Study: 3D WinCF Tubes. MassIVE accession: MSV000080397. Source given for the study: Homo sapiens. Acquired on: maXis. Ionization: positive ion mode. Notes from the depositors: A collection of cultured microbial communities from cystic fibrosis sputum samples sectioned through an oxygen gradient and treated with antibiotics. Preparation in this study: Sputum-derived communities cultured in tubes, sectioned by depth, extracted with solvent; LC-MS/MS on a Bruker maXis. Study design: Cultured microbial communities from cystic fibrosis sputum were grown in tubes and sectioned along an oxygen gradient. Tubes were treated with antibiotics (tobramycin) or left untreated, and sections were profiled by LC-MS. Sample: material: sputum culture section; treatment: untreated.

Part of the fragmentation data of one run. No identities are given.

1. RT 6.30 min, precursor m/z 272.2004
Ion m/z	int
117.058	15.0
130.062	12.4
145.053	15.2
159.067	100.0
166.010	13.0
169.072	13.0
172.079	36.3
174.087	14.3
175.056	13.7
184.075	49.8
185.078	25.9
186.052	12.8
198.092	22.6
272.198	63.0

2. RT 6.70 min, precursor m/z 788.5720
Ion m/z	int
115.072	8.5
184.072	100.0
184.121	9.7
201.120	8.1
210.125	9.7
233.185	7.5
267.266	7.4
311.033	8.2
415.218	9.0
476.269	22.4
477.281	11.8
605.551	22.0
606.563	8.8
717.117	7.5

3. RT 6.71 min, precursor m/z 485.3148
Ion m/z	int
109.103	13.4
162.071	14.4
171.073	17.0
207.001	16.5
237.162	15.8
244.165	12.3
256.169	12.0
256.264	13.7
311.268	17.9
342.304	15.1
370.214	14.4
412.008	14.6
420.179	14.6
485.317	100.0

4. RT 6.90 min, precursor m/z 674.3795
Ion m/z	int
169.069	46.3
184.073	47.9
204.086	48.9
211.133	56.3
310.199	41.6
315.104	73.7
316.111	65.2
333.117	54.7
381.264	82.6
382.266	49.4
503.250	98.4
527.315	100.0
528.323	63.1
674.386	93.2

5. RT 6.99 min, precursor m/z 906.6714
Ion m/z	int
102.099	17.2
117.089	84.5
157.123	16.5
175.132	100.0
233.174	42.0
233.208	17.4
234.177	15.5
291.217	37.5
350.262	16.5
465.348	26.5
627.538	16.5
629.557	29.3
762.513	17.4
906.664	37.5

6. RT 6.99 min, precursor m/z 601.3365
Ion m/z	int
86.098	13.5
95.085	12.5
109.103	11.2
123.117	12.9
158.035	14.1
169.095	12.7
222.882	13.1
293.213	15.7
297.195	12.9
303.288	11.6
328.269	13.1
341.303	100.0
342.310	15.5
507.197	14.3

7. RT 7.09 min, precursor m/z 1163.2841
Ion m/z	int
141.071	4.7
197.151	4.1
204.094	5.4
242.284	100.0
243.287	13.9
244.292	7.4
429.109	4.7
725.087	4.5
922.015	21.8
923.000	5.7
1111.118	4.0
1158.920	4.1

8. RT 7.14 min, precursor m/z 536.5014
Ion m/z	int
84.073	7.3
123.043	6.7
125.136	7.8
147.107	6.8
152.062	7.7
184.072	10.8
187.024	8.9
189.161	7.6
240.927	6.7
241.928	6.7
242.284	100.0
243.288	49.4
251.163	7.3
420.118	7.0

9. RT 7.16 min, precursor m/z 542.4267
Ion m/z	int
98.028	12.8
133.085	14.9
134.085	12.5
222.164	14.7
236.113	13.2
242.283	100.0
243.285	27.4
245.163	14.5
353.224	11.9
371.223	17.2
374.014	14.0
410.988	11.9
421.753	13.8
424.468	16.0

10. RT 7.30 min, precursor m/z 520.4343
Ion m/z	int
85.101	5.7
94.097	6.1
123.112	5.4
125.000	10.0
153.165	5.8
184.074	100.0
219.144	5.3
219.898	6.2
241.075	5.7
242.284	70.1
243.288	16.7
244.097	5.4
267.273	5.7
343.220	5.4

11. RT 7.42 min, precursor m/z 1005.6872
Ion m/z	int
124.998	10.7
184.075	20.8
193.075	10.2
205.095	11.6
277.058	11.6
487.298	10.4
524.372	100.0
524.463	15.5
525.366	59.0
526.286	11.4
526.373	16.2
546.356	34.3
604.311	12.1
873.256	11.4

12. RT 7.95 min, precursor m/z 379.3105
Ion m/z	int
100.074	7.2
109.098	7.0
182.083	12.2
183.090	9.1
195.093	11.3
196.099	7.7
196.128	7.2
199.943	6.7
203.183	7.7
256.099	6.7
265.281	6.4
292.971	8.9
377.205	7.9
379.312	100.0

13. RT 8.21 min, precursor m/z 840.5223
Ion m/z	int
184.072	100.0
185.071	21.8
191.077	11.1
209.008	14.8
249.898	12.5
377.265	12.1
577.513	17.1
578.509	18.4
659.644	12.1
723.495	18.6
726.510	18.9
778.616	13.4
782.569	23.4
783.555	32.7

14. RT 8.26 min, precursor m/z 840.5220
Ion m/z	int
161.083	12.0
184.072	100.0
185.070	14.4
464.344	10.8
524.406	11.5
578.521	15.1
723.491	13.6
778.612	11.2
780.575	13.1
782.562	38.0
783.575	10.8
784.573	11.0
836.685	10.8
838.611	11.0

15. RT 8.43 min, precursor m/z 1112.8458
Ion m/z	int
313.281	8.0
524.433	8.9
599.492	8.0
604.610	8.3
657.832	8.3
674.398	8.1
723.501	8.0
724.509	10.2
760.595	9.9
782.564	100.0
783.570	47.5
784.583	12.5
786.523	7.8
794.565	8.0

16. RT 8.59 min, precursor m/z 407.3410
Ion m/z	int
89.058	4.2
98.983	4.6
133.084	6.2
149.152	3.7
156.111	4.1
184.072	13.6
195.123	7.8
235.091	3.8
251.050	3.5
264.266	11.6
265.278	5.0
357.199	3.6
391.346	7.1
407.343	100.0

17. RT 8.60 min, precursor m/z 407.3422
Ion m/z	int
80.047	3.1
89.059	3.5
109.098	2.6
110.072	3.5
137.083	2.6
151.095	2.6
182.081	8.3
184.073	5.2
195.091	2.7
202.105	3.5
249.082	2.9
300.173	2.8
391.388	2.7
407.342	100.0

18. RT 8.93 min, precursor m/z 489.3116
Ion m/z	int
123.114	4.6
126.078	3.9
137.085	3.9
184.175	4.1
216.032	4.7
305.244	3.9
318.038	3.8
334.289	4.4
363.179	5.2
410.396	3.9
414.413	3.8
449.309	3.9
471.306	4.1
489.312	100.0

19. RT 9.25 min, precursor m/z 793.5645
Ion m/z	int
184.073	100.0
185.078	29.2
605.554	58.6
606.552	66.0
607.557	21.2
651.542	21.0
654.567	16.5
655.601	13.3
775.556	12.0
782.566	14.1
783.574	15.5
790.549	23.6
791.561	39.7
791.638	13.0

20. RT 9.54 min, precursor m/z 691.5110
Ion m/z	int
79.054	10.4
184.074	100.0
212.094	10.5
242.286	9.9
264.265	9.9
339.297	13.3
353.231	14.8
409.261	18.5
436.266	13.7
483.374	10.1
551.497	17.0
591.430	10.1
689.494	15.5
691.513	64.5

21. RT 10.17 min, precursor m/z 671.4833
Ion m/z	int
82.947	11.8
87.041	17.2
133.111	14.8
159.071	13.4
177.127	13.2
239.236	29.0
246.229	12.6
311.257	12.2
325.268	16.0
457.222	13.4
556.436	12.4
616.480	14.2
668.611	19.6
671.487	100.0

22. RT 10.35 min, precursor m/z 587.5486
Ion m/z	int
81.069	10.5
101.069	7.5
155.067	10.8
239.236	7.9
250.002	7.0
311.250	6.8
321.219	7.5
417.335	6.9
503.420	6.9
545.350	7.5
545.508	7.0
584.616	6.8
585.614	7.0
587.549	100.0

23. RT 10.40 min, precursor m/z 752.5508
Ion m/z	int
81.068	17.0
87.042	40.3
117.088	29.0
145.998	18.4
184.074	100.0
233.172	22.9
338.280	17.7
361.276	36.1
542.482	20.8
577.519	27.8
613.563	23.1
695.453	16.7
695.519	19.8
750.543	27.6

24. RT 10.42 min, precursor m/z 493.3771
Ion m/z	int
253.042	15.9
309.107	11.1
310.111	9.0
354.340	10.4
363.156	9.9
405.326	100.0
406.332	29.0
407.338	12.4
433.322	52.0
434.323	24.3
451.330	31.9
452.337	20.2
454.331	9.5
493.378	12.4

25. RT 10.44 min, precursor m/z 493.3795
Ion m/z	int
91.057	6.8
181.074	9.4
253.046	16.4
254.038	7.5
309.104	13.1
365.166	23.6
396.386	7.9
405.327	100.0
406.332	35.2
433.322	56.7
434.326	31.2
451.330	43.7
452.335	24.6
454.332	16.0

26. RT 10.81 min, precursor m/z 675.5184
Ion m/z	int
83.086	12.6
87.045	13.5
101.055	12.0
115.075	17.9
124.102	14.7
171.110	12.2
174.150	13.0
299.265	12.2
335.223	17.1
391.241	13.0
473.392	13.3
619.505	12.0
672.494	22.9
675.518	100.0

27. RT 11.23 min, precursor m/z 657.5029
Ion m/z	int
109.121	11.2
116.015	11.2
133.088	9.6
197.117	9.6
291.221	9.1
313.326	8.6
319.255	8.4
327.286	9.0
588.532	11.5
613.409	8.7
631.491	9.9
639.534	10.0
655.492	100.0
657.503	39.8

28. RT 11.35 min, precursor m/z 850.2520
Ion m/z	int
281.051	21.7
297.077	44.0
299.061	35.8
355.069	100.0
356.072	33.5
359.029	26.4
371.099	63.8
373.096	27.8
429.087	35.4
445.120	43.6
598.475	19.8
780.552	52.1
782.562	21.7
807.995	32.9

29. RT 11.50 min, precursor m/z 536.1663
Ion m/z	int
147.065	20.8
167.054	26.8
225.047	19.1
262.254	22.0
281.050	47.6
282.048	23.1
282.278	91.1
283.046	21.2
299.061	100.0
299.305	35.1
301.062	26.4
344.976	31.1
359.027	23.3
415.040	32.5

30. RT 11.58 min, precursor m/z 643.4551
Ion m/z	int
90.066	20.5
110.104	15.8
131.087	18.7
161.076	16.3
167.141	16.6
230.116	16.3
262.291	15.5
270.980	16.8
283.264	27.7
284.265	14.8
374.306	14.8
387.216	14.5
627.471	16.8
643.456	100.0

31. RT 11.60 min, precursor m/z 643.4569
Ion m/z	int
133.085	18.5
140.139	17.6
147.016	16.8
192.895	17.0
247.982	17.3
333.055	18.8
376.100	17.6
444.409	17.3
447.394	17.0
586.187	17.6
623.488	17.0
641.250	17.0
641.925	18.2
643.451	100.0

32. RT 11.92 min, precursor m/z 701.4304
Ion m/z	int
95.081	9.4
184.073	97.0
185.076	16.0
233.196	9.2
279.333	9.8
355.072	10.0
447.292	9.4
625.387	9.2
633.491	13.8
645.369	100.0
646.371	62.6
646.511	10.9
647.377	18.9
698.592	10.0

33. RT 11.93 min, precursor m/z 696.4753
Ion m/z	int
149.099	29.0
159.109	14.8
233.165	15.5
455.197	39.0
475.303	18.3
511.265	55.3
512.258	23.5
567.327	53.8
568.329	31.6
623.386	100.0
624.393	30.5
625.388	19.4
645.371	31.2
694.632	15.2

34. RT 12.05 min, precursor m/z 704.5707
Ion m/z	int
86.094	8.8
111.067	8.8
124.998	9.4
176.096	12.2
184.073	100.0
185.075	17.3
219.212	10.3
233.226	10.0
243.240	9.4
637.234	9.2
645.364	16.8
654.460	9.5
701.498	11.2
702.438	14.1

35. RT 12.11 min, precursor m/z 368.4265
Ion m/z	int
109.103	14.0
116.994	12.5
121.954	11.4
135.119	13.8
174.158	10.3
201.168	14.7
258.225	10.6
299.162	12.1
324.334	19.2
324.365	9.7
325.337	16.2
352.097	13.8
359.891	16.6
368.426	100.0

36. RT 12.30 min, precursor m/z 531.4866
Ion m/z	int
104.141	7.9
162.996	10.5
219.158	10.5
235.145	8.5
239.162	10.7
262.159	8.6
281.146	9.1
293.154	8.0
307.226	9.3
487.465	8.8
489.402	10.0
528.554	9.3
529.375	9.4
531.488	100.0

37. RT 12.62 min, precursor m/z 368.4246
Ion m/z	int
109.096	15.2
121.102	12.1
132.076	10.8
175.051	11.0
213.115	12.5
219.140	10.4
238.084	10.8
262.124	11.8
281.863	10.4
294.197	12.3
324.327	31.2
326.172	12.3
329.191	10.6
368.424	100.0

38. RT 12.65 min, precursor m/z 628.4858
Ion m/z	int
90.978	15.3
143.101	13.3
166.102	15.1
203.118	13.7
205.112	10.3
219.052	10.5
282.277	10.5
304.261	13.3
313.273	11.9
369.326	10.9
560.504	100.0
561.505	24.6
562.509	20.0
593.539	12.5

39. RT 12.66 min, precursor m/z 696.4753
Ion m/z	int
113.077	12.4
119.086	14.1
145.086	16.4
203.132	14.1
242.288	15.5
251.264	13.6
287.250	13.8
312.299	12.2
336.207	12.4
369.348	23.2
415.230	15.5
560.505	100.0
561.504	26.0
694.626	46.6

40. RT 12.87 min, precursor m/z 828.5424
Ion m/z	int
94.960	12.5
123.089	11.0
140.903	11.7
147.114	10.9
163.096	16.4
164.074	11.4
165.113	94.5
166.096	100.0
184.073	10.7
384.385	12.3
706.419	10.9
761.490	14.4
762.492	11.9
763.519	14.1

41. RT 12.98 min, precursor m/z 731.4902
Ion m/z	int
179.004	8.2
184.072	10.9
592.530	7.0
685.441	15.5
686.439	100.0
687.441	90.7
687.511	10.1
688.442	32.8
689.444	7.8
704.438	9.0
727.466	8.1
727.648	9.4
728.456	7.3
728.655	7.7

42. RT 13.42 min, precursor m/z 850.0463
Ion m/z	int
125.029	10.5
158.955	10.3
175.034	11.1
184.075	15.0
212.960	11.7
320.869	10.7
496.813	10.7
589.299	10.9
661.470	12.0
661.606	16.2
662.618	16.7
680.595	10.9
808.000	100.0
809.005	30.4

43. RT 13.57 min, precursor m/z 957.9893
Ion m/z	int
157.081	100.0
273.052	62.9
325.913	64.2
335.773	75.3
382.165	65.4
460.739	69.1
606.853	88.9
657.983	77.8
694.596	64.2
802.833	79.0
834.276	66.7
850.500	62.9
853.779	64.2
856.354	71.6

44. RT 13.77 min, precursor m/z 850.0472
Ion m/z	int
110.070	9.6
129.098	11.0
369.120	8.0
411.801	8.5
521.922	9.6
572.155	8.6
616.642	10.2
695.675	10.2
740.025	9.6
763.615	11.0
807.998	100.0
809.002	34.9
809.142	10.5
809.199	8.3

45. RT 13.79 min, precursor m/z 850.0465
Ion m/z	int
282.995	12.5
307.983	11.8
396.338	10.0
446.816	9.5
496.724	9.1
513.933	9.3
545.628	9.8
676.964	10.6
679.169	9.1
685.952	10.0
686.817	9.3
751.779	8.9
808.000	100.0
808.999	21.0
